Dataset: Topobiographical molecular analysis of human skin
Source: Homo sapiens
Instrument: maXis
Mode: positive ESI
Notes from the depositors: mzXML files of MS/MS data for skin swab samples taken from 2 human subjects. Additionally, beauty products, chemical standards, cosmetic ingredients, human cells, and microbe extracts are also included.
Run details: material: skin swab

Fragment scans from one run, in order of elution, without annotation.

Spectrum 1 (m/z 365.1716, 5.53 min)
strong (>30%): 105.035 105.053 113.141 125.099 135.048 139.112 154.096 155.115 163.083 177.127 183.104 207.182 217.153 243.097 243.160 245.223 247.201 249.160 251.159 266.171 267.157 305.105 322.229 323.111 341.130 346.246 348.254 359.135

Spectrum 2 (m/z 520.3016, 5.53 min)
strong (>30%): 105.035 149.059 193.085 293.103
medium (5-30%): 99.042 106.034 147.121 150.064 155.100 163.076 177.166 194.088 205.133 207.102 221.115 223.166 227.122 247.933 261.106 265.108 294.098 295.109 337.130 364.673 391.178 498.493 503.366 520.298

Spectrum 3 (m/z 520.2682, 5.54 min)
strong (>30%): 105.033 149.060 163.074 293.102
medium (5-30%): 99.042 103.060 105.072 125.099 147.067 150.064 151.061 163.110 171.103 184.068 193.088 221.121 233.072 239.128 281.099 289.146 294.104 294.216 337.126 338.133 453.076 498.498 504.314 507.488

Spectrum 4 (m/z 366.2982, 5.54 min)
strong (>30%): 100.076 106.061 112.071 119.075 121.089 149.100 154.077 158.081 184.025 198.041 210.112 213.123 215.151 267.156 270.140 305.102 306.083 314.154 318.230 322.372 329.238 341.130 346.246 348.256 349.257 351.248 359.136 364.180

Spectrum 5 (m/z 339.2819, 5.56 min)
strong (>30%): 337.104
medium (5-30%): 337.235
weak (<5%): 123.080 123.117 128.985 149.100 154.929 155.110 163.041 163.083 166.097 172.942 187.075 193.120 193.167 197.186 219.180 234.124 239.961 259.764 295.186 316.049 317.190 320.191 321.170 323.087 323.115 335.126

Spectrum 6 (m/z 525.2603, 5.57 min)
strong (>30%): 99.046 105.068 106.982 107.087 109.104 115.055 121.104 127.075 135.073 137.098 139.009 149.063 159.120 161.128 163.077 194.129 200.114 221.112 266.109 279.155 279.193 299.168 337.106 367.043 367.241 387.259 416.126 466.720

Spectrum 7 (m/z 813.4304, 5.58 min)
strong (>30%): 93.072 119.085 123.079 129.071 144.090 146.109 149.095 153.096 155.085 157.102 166.077 171.113 183.116 205.107 251.180 311.204 418.311 499.319 573.263 597.909 732.359 734.374 763.303 781.422
medium (5-30%): 107.044 135.080 143.087 181.101

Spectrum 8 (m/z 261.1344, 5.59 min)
strong (>30%): 109.098 113.060 113.961 123.120 128.827 147.116 160.125 186.097 203.181 207.139 227.158 229.016 259.284

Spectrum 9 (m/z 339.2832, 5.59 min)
strong (>30%): 337.104
weak (<5%): 105.036 125.099 126.102 129.069 139.108 145.061 151.004 163.039 163.076 171.015 172.085 183.109 183.998 185.135 211.139 217.998 219.177 221.961 235.794 236.170 257.013 257.102 261.189 299.167 314.153 318.191 323.269

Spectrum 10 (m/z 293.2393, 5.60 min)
strong (>30%): 95.053 105.069 107.050 111.085 127.111 139.072 141.127 144.090 149.096 151.112 159.107 163.112 165.089 167.106 179.109 179.133 187.108 191.145 197.139 203.110 223.136 248.202 250.083 256.165 257.756 272.108 275.201 291.187

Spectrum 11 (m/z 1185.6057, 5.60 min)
strong (>30%): 105.070 158.113 167.081 181.101 219.117 239.139 299.182 346.191 425.239 445.271 503.278 563.296 586.288 765.338 825.355 827.381 885.376 886.390 945.407 946.405 947.418 1005.421 1006.434 1065.444 1066.453 1067.476 1125.470 1181.520

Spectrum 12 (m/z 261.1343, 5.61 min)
strong (>30%): 113.100 119.088 199.130 229.065
medium (5-30%): 107.085 125.093 181.850 188.882 199.084 207.174 217.148 223.059 236.949 237.103 240.893 259.274

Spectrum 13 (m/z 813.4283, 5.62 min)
strong (>30%): 91.054 95.084 120.089 131.087 141.072 143.087 145.105 153.096 157.106 171.106 181.101 195.117 209.139 211.151 232.132 251.177 252.180 283.056 301.160 311.207 339.205 453.222 514.265 573.273 716.947 732.354 733.351 753.311

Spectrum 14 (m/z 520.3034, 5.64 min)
strong (>30%): 105.033 163.075 221.116
medium (5-30%): 107.068 117.091 133.100 143.111 149.022 164.080 165.091 171.118 178.094 181.054 185.100 188.118 207.066 246.133 265.102 303.182 316.084 365.122 369.132 411.963 474.246 490.006 496.320 503.335 507.503

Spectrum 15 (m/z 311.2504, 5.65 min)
strong (>30%): 293.210
medium (5-30%): 89.001 109.107 111.080 119.085 123.079 133.105 139.012 151.124 154.096 167.134 168.105 177.122 191.102 193.122 215.180 233.221 243.206 245.198 249.184 253.015 271.266 275.196 289.160 291.209 294.213 295.215 296.290

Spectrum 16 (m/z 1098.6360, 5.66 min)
strong (>30%): 111.046 120.084 131.090 155.070 157.102 173.081 192.090 207.111 217.106 235.147 261.167 281.141 343.142 363.046 402.717 433.210 477.256 487.364 499.217 625.202 739.319 799.310 859.371 919.384 979.423 980.418 1039.437 1081.510

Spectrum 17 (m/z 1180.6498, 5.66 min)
strong (>30%): 92.060 120.080 143.086 195.117 205.104 219.125 232.111 237.161 253.158 285.158 297.171 311.183 361.161 443.257 765.344 766.331 825.370 885.382 945.405 946.445 1005.438 1044.495 1045.502 1065.452 1066.452 1104.506 1125.355 1125.471

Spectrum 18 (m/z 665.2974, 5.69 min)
strong (>30%): 337.104 351.121
medium (5-30%): 99.044 123.114 157.102 193.122 195.142 209.076 209.119 233.163 251.124 264.203 265.005 269.004 277.219 288.913 289.184 327.194 338.109 339.111 350.242 352.122 365.132 459.223 504.210 627.385 663.346 663.416

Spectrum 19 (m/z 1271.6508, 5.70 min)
strong (>30%): 208.065 279.175 329.193 399.170 487.280 649.337 709.348 851.386 911.409 912.417 971.424 1031.438 1032.435 1091.473 1092.459 1093.459 1151.490 1152.484 1153.478 1211.512 1212.508 1268.572
medium (5-30%): 135.084 189.071 192.118 216.091 807.386 1154.474

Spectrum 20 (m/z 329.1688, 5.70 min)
strong (>30%): 105.033 149.060 163.075
medium (5-30%): 88.971 119.050 120.126 123.079 150.068 159.120 176.001 178.163 179.144 179.232 185.084 189.068 200.072 248.112 257.245 267.061 277.215 280.273 296.229 309.152
weak (<5%): 91.054 92.055 128.056 153.123 258.098

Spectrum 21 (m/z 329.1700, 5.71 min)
strong (>30%): 105.034 119.048 149.060 163.076
medium (5-30%): 150.062 327.192 327.338
weak (<5%): 91.058 101.023 120.055 148.981 149.094 164.079 167.106 169.124 229.086 262.080 268.261 279.231 284.127 285.107 285.244 291.185 292.194 293.051 293.211 306.180 311.191

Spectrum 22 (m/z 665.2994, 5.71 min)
strong (>30%): 337.104 351.120
medium (5-30%): 132.022 191.152 200.008 215.148 225.065 265.166 297.194 338.105 339.109 342.174 352.123 353.129 354.134 395.670 445.666 496.214 505.049 520.996 524.733 662.877
weak (<5%): 183.096 213.126 273.112 289.227 320.191 398.705

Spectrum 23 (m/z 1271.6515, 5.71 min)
strong (>30%): 105.068 129.069 351.206 363.186 409.251 589.329 590.322 731.344 791.371 851.378 852.391 911.396 972.421 1031.447 1032.446 1091.465 1092.452 1151.486 1152.490 1211.511 1212.503
medium (5-30%): 107.085 149.100 385.290 523.268 529.308 971.407 1153.485

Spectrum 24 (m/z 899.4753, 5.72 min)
strong (>30%): 91.052 105.068 107.087 119.091 141.069 143.086 161.097 169.104 208.132 221.125 224.162 247.156 277.192 337.175 353.192 475.182 479.242 539.262 540.266 599.276 601.279 613.263 659.295 779.354 808.838 818.396 824.150 895.429

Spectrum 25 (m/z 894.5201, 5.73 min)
strong (>30%): 91.055 103.054 117.069 119.085 129.069 143.083 157.100 159.120 167.082 171.113 199.141 207.115 210.145 220.122 221.132 235.149 277.197 337.210 457.260 479.229 517.281 719.322 757.364 817.388 818.387 819.387 849.348
medium (5-30%): 121.106

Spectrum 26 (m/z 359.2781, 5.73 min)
strong (>30%): 105.034 163.076
medium (5-30%): 98.107 106.036 117.068 125.095 135.083 153.089 163.034 164.078 189.110 190.119 199.134 211.133 217.142 222.163 230.176 235.077 245.129 259.149 261.180 265.150 296.298 297.300 321.255 341.234 357.216 357.348

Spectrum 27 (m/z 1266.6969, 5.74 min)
strong (>30%): 183.115 221.129 257.132 270.137 277.166 283.143 285.169 299.192 303.177 341.187 342.193 367.241 427.254 469.272 530.302 851.369 911.414 1031.440 1091.456 1092.464 1151.481 1152.481 1190.516 1191.499 1211.491
medium (5-30%): 153.096 167.088 529.293

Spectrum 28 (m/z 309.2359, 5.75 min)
strong (>30%): 193.123
medium (5-30%): 109.030 119.086 121.103 123.045 125.095 131.086 132.054 133.066 135.119 140.073 143.111 156.092 171.100 176.112 183.152 193.006 194.127 231.140 245.189 247.192 265.108 275.197 279.172 291.195 292.199 293.207 307.153

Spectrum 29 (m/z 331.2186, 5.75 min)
strong (>30%): 149.060
medium (5-30%): 105.033 150.064 295.223
weak (<5%): 83.084 104.923 106.040 121.062 128.960 138.986 143.106 151.066 153.120 161.125 179.932 218.868 228.181 235.203 245.142 249.039 252.206 271.210 275.256 279.228 280.129 280.972 294.213 313.259

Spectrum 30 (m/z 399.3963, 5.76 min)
strong (>30%): 296.294
medium (5-30%): 244.081 297.297 397.273
weak (<5%): 87.018 105.033 113.976 123.079 137.061 147.079 193.125 209.147 227.059 257.035 272.052 286.222 287.148 294.161 299.299 310.170 318.659 329.169 337.672 345.174 352.139 364.297 368.171 383.268

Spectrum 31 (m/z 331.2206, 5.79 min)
strong (>30%): 105.034 149.059
medium (5-30%): 150.064 249.221 329.196
weak (<5%): 106.038 136.073 147.113 151.066 152.042 163.070 188.044 202.999 203.181 215.177 219.215 254.266 256.175 260.239 267.064 271.242 279.182 289.155 295.195 296.225 307.169 310.124 310.304

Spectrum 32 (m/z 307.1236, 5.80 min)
strong (>30%): 291.194
medium (5-30%): 105.032 109.100 111.080 125.095 133.107 151.000 151.105 163.076 164.085 165.091 165.124 167.104 179.107 193.126 199.126 221.201 229.190 245.193 263.200 273.181 277.013 278.229 289.209 290.212 292.198 305.144 305.167

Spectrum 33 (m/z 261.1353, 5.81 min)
strong (>30%): 93.074 97.064 125.096 135.122 136.073 145.097 203.184 204.137 205.196 207.131 208.179 216.117 228.112 243.240

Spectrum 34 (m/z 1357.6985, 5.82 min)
strong (>30%): 191.086 259.140 997.447 1057.450 1117.488 1118.493 1177.495 1178.498 1179.495 1237.522 1238.522 1239.519 1297.550 1298.543 1299.564 1352.601 1353.604 1354.627
medium (5-30%): 143.083 171.119 193.145 219.144 238.120 615.349 676.344 735.371 1119.488 1355.627

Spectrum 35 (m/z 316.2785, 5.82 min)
strong (>30%): 105.034 149.060
medium (5-30%): 109.103 111.120 135.114 145.051 149.138 150.067 155.066 171.142 187.132 218.086 251.083 259.124 279.229 298.306
weak (<5%): 104.950 106.051 127.041 159.032 253.073 262.235 280.263 283.218 292.180 293.058

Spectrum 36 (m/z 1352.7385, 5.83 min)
strong (>30%): 117.070 245.131 495.287 555.316 615.329 1177.479 1237.516 1238.522 1297.538
medium (5-30%): 157.102 169.105 201.127 235.153 243.117 263.147 283.150 292.194 311.178 574.319 616.341 675.361 735.381 736.379 795.439 891.107 1057.450 1117.475 1298.560

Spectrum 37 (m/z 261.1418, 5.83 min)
strong (>30%): 127.113 138.108 139.074 140.964 147.121 164.087 165.089 177.132 183.115 195.053 207.137 217.098 232.076 234.230 259.175 259.287

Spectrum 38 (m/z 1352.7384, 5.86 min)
strong (>30%): 119.084 129.073 135.120 163.110 197.132 229.098 233.133 255.136 259.145 307.162 313.183 350.198 391.257 413.238 417.252 435.263 495.287 675.347 1057.450 1118.474 1143.081 1177.492 1178.499 1237.517 1238.536 1297.541 1298.554 1299.551

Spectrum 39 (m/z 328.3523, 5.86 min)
strong (>30%): 310.311
medium (5-30%): 93.065 105.066 111.080 117.053 123.119 132.086 135.121 149.061 179.072 179.136 180.100 191.036 207.134 224.871 225.110 246.202 259.092 264.090 267.233 271.937 280.295 292.297 298.962 310.212 311.312 312.183 312.315

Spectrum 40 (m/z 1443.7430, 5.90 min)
strong (>30%): 461.259 1263.539 1323.550 1383.580 1384.587 1385.579 1440.647
medium (5-30%): 129.069 171.134 207.122 212.108 261.125 289.160 293.156 365.139 368.243 374.166 682.706 821.396 823.447 1143.499 1179.430 1204.502 1265.536 1324.561 1386.581 1439.679 1441.565

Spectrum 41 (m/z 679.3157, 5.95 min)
strong (>30%): 337.104 365.136
medium (5-30%): 338.109 339.109 366.139
weak (<5%): 105.070 145.102 161.133 163.090 237.139 269.188 293.209 328.203 344.694 355.155 364.909 366.199 367.143 441.214 446.535 467.777 501.739 516.255 580.378 623.394 662.421 676.400 677.488

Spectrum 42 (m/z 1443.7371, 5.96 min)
strong (>30%): 321.167 461.280 701.363 1203.517 1263.536 1263.595 1264.531 1323.566 1324.561 1383.584 1384.596 1385.594 1439.646 1441.664
medium (5-30%): 194.110 215.087 263.140 285.137 291.168 313.196 347.198 521.301 581.324 1325.585 1386.586 1387.571 1440.659 1441.613

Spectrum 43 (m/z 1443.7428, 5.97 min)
strong (>30%): 311.178 381.212 1263.541 1264.546 1265.571 1323.563 1324.566 1383.575 1384.582 1385.596 1439.666 1440.655
medium (5-30%): 188.110 219.111 295.175 345.237 355.153 391.217 404.255 410.222 761.395 927.050 964.434 1006.261 1083.468 1153.098 1325.552 1387.616

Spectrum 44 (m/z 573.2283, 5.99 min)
strong (>30%): 261.111 337.102
medium (5-30%): 102.071 133.082 143.106 160.984 163.072 177.114 184.122 197.116 199.120 232.135 233.188 237.145 262.112 266.168 279.161 291.189 338.108 361.200 365.134 366.135 376.234 435.196 476.730 497.246 519.331 541.310

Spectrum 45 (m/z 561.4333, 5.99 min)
strong (>30%): 124.078 133.084 144.074 189.139 207.102 211.110 234.233 251.134 291.193 295.070 343.208 405.259 421.253 498.489 505.800 519.794 552.865 553.364 553.878 555.333 555.834 558.387 559.320
medium (5-30%): 160.999 197.161 215.136 278.223 309.284

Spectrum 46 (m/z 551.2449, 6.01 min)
strong (>30%): 105.034 149.059 193.086
medium (5-30%): 150.063 341.106 385.123 519.803
weak (<5%): 97.068 106.037 114.935 142.942 148.995 183.096 194.092 195.117 211.061 219.103 221.118 237.179 255.173 310.208 340.058 385.157 443.260 489.451 508.343 530.318 533.299

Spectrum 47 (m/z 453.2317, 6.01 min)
strong (>30%): 98.024 111.080 121.063 131.068 131.089 133.085 137.128 141.113 147.077 165.088 166.089 221.140 225.124 226.116 233.193 240.060 260.171 276.158 277.215 306.017 310.243 316.197 367.199 386.356 386.735 399.245 434.272 443.230

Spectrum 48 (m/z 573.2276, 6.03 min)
strong (>30%): 261.110 337.105 365.135
medium (5-30%): 99.033 105.033 119.086 149.061 161.094 181.019 209.150 222.154 262.132 271.030 308.222 319.196 321.092 331.171 338.105 343.112 366.141 367.149 371.214 386.129 397.190 413.696 484.187 538.346 571.381

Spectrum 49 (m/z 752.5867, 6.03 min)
strong (>30%): 135.084 147.081 177.132 233.188 234.186 303.815 304.169 321.241 342.910 364.726 365.133 365.228 373.213 394.197 408.234 454.218 454.731 461.288 484.233 514.745 574.237 624.372 634.797 644.863 713.702 735.492 736.486 749.501

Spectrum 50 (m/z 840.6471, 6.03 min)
strong (>30%): 107.048 109.065 119.088 120.964 121.066 127.073 133.105 149.100 169.093 177.122 209.116 209.136 233.191 237.151 239.094 277.222 303.677 333.207 351.173 401.111 422.662 452.238 485.303 523.258 542.739 547.107 667.266 824.542

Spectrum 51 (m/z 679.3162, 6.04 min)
strong (>30%): 337.105 365.135
medium (5-30%): 338.111 339.108 366.138 367.143 409.062 676.315
weak (<5%): 132.115 200.058 203.056 204.094 221.970 259.165 287.047 317.174 318.141 319.192 334.777 335.223 362.132 364.153 366.186 381.202 450.173 483.273 510.259 583.355
